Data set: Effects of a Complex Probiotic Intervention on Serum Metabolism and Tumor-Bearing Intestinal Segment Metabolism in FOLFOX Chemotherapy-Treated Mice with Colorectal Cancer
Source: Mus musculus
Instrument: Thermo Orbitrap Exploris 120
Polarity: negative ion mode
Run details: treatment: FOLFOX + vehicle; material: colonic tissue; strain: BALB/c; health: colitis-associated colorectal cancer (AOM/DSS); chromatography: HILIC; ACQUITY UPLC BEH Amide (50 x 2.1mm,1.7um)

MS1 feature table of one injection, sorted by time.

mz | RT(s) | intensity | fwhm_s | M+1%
739.764 | 183 | 8.1e4 | 3 | -
140.970 | 183 | 8.0e4 | 9 | -
856.719 | 183 | 7.9e4 | 4 | -
827.697 | 183 | 7.8e4 | 5 | -
701.766 | 183 | 7.5e4 | 7 | -
924.681 | 183 | 7.5e4 | 5 | -
672.835 | 183 | 7.3e4 | 7 | -
611.777 | 183 | 7.2e4 | 5 | -
1026.630 | 183 | 7.0e4 | 3 | -
877.678 | 183 | 6.9e4 | 5 | -
779.700 | 183 | 6.8e4 | 3 | 68
860.680 | 183 | 6.7e4 | 3 | -
158.970 | 183 | 6.5e5 | 8 | -
546.822 | 183 | 4.2e5 | 7 | 12
160.949 | 183 | 1.6e5 | 7 | -
826.705 | 183 | 1.5e5 | 4 | -
888.705 | 183 | 1.4e5 | 5 | 36
660.763 | 183 | 1.3e5 | 5 | 60
729.718 | 183 | 1.3e5 | 7 | -
629.761 | 183 | 1.2e5 | 5 | -
730.709 | 183 | 1.1e5 | 7 | -
790.732 | 183 | 1.0e5 | 6 | -
828.820 | 183 | 1.0e5 | 10 | -
202.938 | 183 | 9.1e4 | 4 | -
760.723 | 183 | 8.9e4 | 5 | -
830.669 | 183 | 8.8e4 | 6 | 66
761.718 | 183 | 7.3e4 | 5 | -
678.746 | 183 | 7.3e4 | 4 | -
160.968 | 183 | 6.7e4 | 10 | -
768.813 | 183 | 6.5e4 | 10 | -
448.845 | 184 | 8.8e5 | 9 | 9
590.810 | 184 | 4.1e5 | 8 | -
530.790 | 184 | 4.1e5 | 8 | -
492.834 | 184 | 4.0e5 | 9 | -
628.767 | 184 | 3.0e5 | 7 | -
117.954 | 184 | 2.3e5 | 12 | -
728.725 | 184 | 1.7e5 | 6 | -
532.791 | 184 | 1.6e5 | 8 | -
690.770 | 184 | 1.6e5 | 6 | -
630.747 | 184 | 1.5e5 | 5 | -
631.742 | 184 | 1.2e5 | 7 | -
592.788 | 184 | 1.1e5 | 6 | 59
434.793 | 184 | 1.0e5 | 7 | -
116.959 | 184 | 1.0e5 | 8 | -
494.813 | 184 | 1.0e5 | 8 | -
680.732 | 184 | 9.6e4 | 5 | -
731.703 | 184 | 7.9e4 | 7 | 69
432.814 | 185 | 6.4e5 | 8 | -
394.858 | 185 | 3.8e5 | 10 | -
161.944 | 185 | 2.6e5 | 11 | -
434.812 | 185 | 2.1e5 | 10 | -
494.833 | 185 | 1.7e5 | 10 | -
295.905 | 185 | 1.3e5 | 10 | -
532.768 | 185 | 1.2e5 | 7 | 52
390.803 | 185 | 1.0e5 | 8 | -
691.765 | 185 | 1.0e5 | 7 | -
549.797 | 185 | 1.0e5 | 10 | -
435.788 | 185 | 9.6e4 | 8 | -
161.963 | 185 | 7.3e4 | 15 | -
830.818 | 185 | 6.8e4 | 9 | -
488.780 | 185 | 6.2e4 | 5 | -
252.892 | 185 | 8.3e5 | 12 | 4
244.093 | 185 | 3.2e5 | 3 | -
591.807 | 185 | 2.8e5 | 10 | -
238.858 | 185 | 2.1e5 | 10 | -
292.827 | 185 | 1.2e5 | 8 | -
692.761 | 185 | 9.4e4 | 9 | -
396.837 | 185 | 8.9e4 | 9 | -
355.841 | 185 | 8.7e4 | 12 | -
360.105 | 185 | 8.5e4 | 5 | -
651.825 | 185 | 7.4e4 | 11 | -
148.040 | 185 | 6.4e4 | 16 | -
298.879 | 185 | 6.2e4 | 11 | -
159.077 | 186 | 4.3e5 | 3 | -
493.830 | 186 | 2.9e5 | 11 | -
296.882 | 186 | 2.5e5 | 12 | -
451.819 | 186 | 1.8e5 | 9 | -
102.056 | 186 | 1.3e5 | 8 | -
730.844 | 187 | 1.5e5 | 12 | -
337.811 | 187 | 1.2e5 | 9 | -
732.842 | 187 | 1.0e5 | 11 | -
495.829 | 187 | 1.0e5 | 12 | -
566.899 | 187 | 9.7e4 | 12 | -
628.824 | 187 | 9.0e4 | 11 | -
612.795 | 187 | 7.9e4 | 12 | -
710.772 | 187 | 6.2e4 | 6 | -
233.077 | 187 | 4.1e5 | 3 | -
395.853 | 187 | 3.8e5 | 13 | 35
592.932 | 187 | 2.6e5 | 13 | 26
72.993 | 187 | 2.6e5 | 18 | -
189.087 | 187 | 2.4e5 | 3 | -
690.909 | 187 | 1.2e5 | 12 | -
672.813 | 187 | 9.2e4 | 12 | -
574.859 | 187 | 8.7e4 | 12 | -
159.029 | 187 | 7.0e4 | 18 | -
495.809 | 187 | 6.8e4 | 11 | -
353.843 | 188 | 3.0e5 | 10 | -
297.876 | 188 | 1.7e5 | 11 | -
530.848 | 188 | 1.6e5 | 9 | -
416.840 | 188 | 1.5e5 | 11 | -
514.816 | 188 | 1.1e5 | 10 | -
255.866 | 188 | 8.6e4 | 10 | -
173.944 | 188 | 7.5e4 | 14 | -
476.861 | 188 | 7.4e4 | 9 | -
572.858 | 189 | 2.7e5 | 13 | -
181.014 | 189 | 2.3e5 | 13 | -
490.913 | 189 | 2.0e5 | 15 | -
510.932 | 189 | 1.7e5 | 15 | -
575.833 | 189 | 1.4e5 | 9 | -
632.869 | 189 | 1.3e5 | 15 | 25
673.810 | 189 | 1.0e5 | 8 | -
574.835 | 189 | 8.9e4 | 9 | -
588.890 | 189 | 6.4e4 | 11 | -
167.021 | 189 | 6.4e5 | 3 | -
376.905 | 189 | 5.7e5 | 12 | 8
494.955 | 189 | 5.0e5 | 16 | 26
304.114 | 189 | 4.5e5 | 3 | -
474.882 | 189 | 3.8e5 | 14 | -
412.956 | 189 | 2.7e5 | 17 | -
392.936 | 189 | 2.0e5 | 16 | -
476.880 | 189 | 1.2e5 | 11 | -
493.887 | 189 | 8.9e4 | 9 | -
714.871 | 189 | 7.7e4 | 10 | -
654.862 | 189 | 7.6e4 | 9 | -
432.871 | 190 | 2.5e5 | 11 | -
175.072 | 190 | 1.8e5 | 4 | -
171.066 | 190 | 1.4e5 | 6 | -
468.922 | 190 | 1.2e5 | 15 | -
434.869 | 190 | 8.3e4 | 9 | -
674.936 | 190 | 7.3e4 | 12 | -
396.979 | 191 | 5.2e5 | 19 | 21
334.894 | 191 | 4.5e5 | 11 | -
318.863 | 191 | 2.2e5 | 11 | -
477.856 | 191 | 1.5e5 | 10 | -
497.931 | 191 | 1.3e5 | 11 | -
174.040 | 191 | 1.3e5 | 4 | -
556.885 | 191 | 1.0e5 | 11 | -
215.103 | 191 | 9.0e4 | 4 | -
336.892 | 191 | 8.7e4 | 12 | -
616.895 | 191 | 7.8e4 | 10 | -
370.945 | 191 | 7.1e4 | 12 | -
398.828 | 191 | 6.4e4 | 9 | -
278.928 | 192 | 6.1e5 | 13 | -
379.879 | 192 | 2.1e5 | 10 | -
337.869 | 192 | 1.3e5 | 9 | -
294.959 | 192 | 1.1e5 | 18 | -
280.926 | 192 | 9.8e4 | 12 | -
435.846 | 192 | 8.8e4 | 9 | -
395.910 | 192 | 8.3e4 | 10 | -
595.907 | 192 | 7.3e4 | 9 | -
514.874 | 192 | 6.8e4 | 11 | -
578.957 | 192 | 6.4e4 | 9 | -
236.918 | 192 | 2.8e5 | 12 | -
576.959 | 192 | 1.8e5 | 10 | -
281.903 | 192 | 1.1e5 | 10 | -
164.937 | 192 | 1.0e5 | 14 | -
223.025 | 192 | 8.6e4 | 3 | -
479.984 | 192 | 8.4e4 | 9 | -
415.930 | 192 | 7.7e4 | 10 | -
154.062 | 192 | 7.0e4 | 18 | -
554.968 | 192 | 6.5e4 | 8 | -
515.101 | 193 | 4.0e5 | 3 | -
205.082 | 193 | 3.8e5 | 4 | -
458.908 | 193 | 1.7e5 | 10 | -
220.886 | 193 | 1.3e5 | 13 | -
480.979 | 193 | 1.0e5 | 9 | -
452.948 | 193 | 7.3e4 | 9 | -
461.882 | 193 | 7.2e4 | 8 | -
559.859 | 193 | 6.5e4 | 9 | -
163.024 | 194 | 1.8e5 | 9 | -
238.993 | 194 | 1.3e5 | 14 | -
359.013 | 194 | 1.1e5 | 7 | -
193.985 | 194 | 7.9e5 | 3 | -
185.092 | 194 | 3.0e5 | 3 | -
264.040 | 194 | 2.2e5 | 4 | -
130.014 | 194 | 1.4e5 | 4 | -
399.954 | 194 | 1.0e5 | 10 | -
240.035 | 194 | 7.4e4 | 10 | -
230.965 | 194 | 7.1e4 | 3 | -
243.038 | 194 | 6.2e4 | 3 | -
145.061 | 195 | 4.4e5 | 5 | -
478.982 | 195 | 3.5e5 | 10 | -
203.999 | 195 | 1.8e5 | 8 | -
86.024 | 195 | 1.4e5 | 4 | -
227.066 | 195 | 1.2e5 | 11 | -
214.991 | 195 | 1.2e5 | 4 | -
416.897 | 195 | 1.0e5 | 9 | -
246.013 | 195 | 9.8e4 | 3 | -
202.083 | 195 | 8.9e4 | 3 | -
173.104 | 195 | 7.4e4 | 12 | -
538.992 | 195 | 6.9e4 | 8 | -
456.991 | 195 | 6.4e4 | 7 | -
172.025 | 196 | 7.2e5 | 4 | -
199.035 | 196 | 2.8e5 | 4 | -
219.977 | 196 | 2.7e5 | 8 | -
230.039 | 196 | 1.6e5 | 4 | -
96.969 | 196 | 1.5e5 | 9 | -
481.957 | 196 | 1.2e5 | 7 | -
363.905 | 196 | 1.1e5 | 6 | -
504.085 | 196 | 8.0e4 | 4 | -
